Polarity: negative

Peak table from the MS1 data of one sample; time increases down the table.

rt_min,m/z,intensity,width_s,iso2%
6.17,127.873,9.3e0,3,-
6.18,593.188,1.8e1,4,-
6.18,736.088,9.1e0,6,-
6.18,661.261,7.2e0,6,-
6.19,206.973,2.4e1,8,-
6.20,551.179,3.2e1,4,-
6.21,690.095,1.8e1,6,-
6.21,183.012,1.4e1,5,-
6.21,827.228,5.1e0,4,-
6.22,117.925,1.5e1,6,-
6.22,145.930,1.4e1,4,-
6.22,190.923,6.1e0,5,-
6.24,183.017,1.8e1,5,-
6.24,101.930,7.7e0,4,-
6.25,736.100,1.4e1,4,-
6.25,533.291,1.1e1,5,-
6.26,493.106,1.8e1,3,-
6.26,888.172,7.1e0,4,-
6.27,494.105,1.6e1,5,-
6.27,162.981,1.3e1,9,-
6.27,178.979,1.3e1,10,-
6.27,114.940,6.1e0,5,-
6.28,561.327,1.5e1,3,-
6.28,190.929,7.1e0,7,-
6.29,117.932,1.7e1,6,-
6.29,577.303,1.1e1,4,-
6.29,712.021,5.1e0,4,-
6.30,476.117,3.2e1,3,-
6.30,105.933,4.1e0,4,-
6.30,205.905,3.0e0,4,-
6.31,174.877,1.2e1,6,-
6.33,595.117,1.2e1,3,-
6.34,102.949,3.4e1,14,-
6.34,114.937,1.2e1,11,-
6.35,218.867,1.0e1,3,-
6.35,134.989,9.1e0,9,-
6.36,183.019,1.8e1,4,-
6.36,100.934,1.8e1,7,-
6.36,642.126,1.4e1,4,-
6.36,134.893,6.1e0,6,-
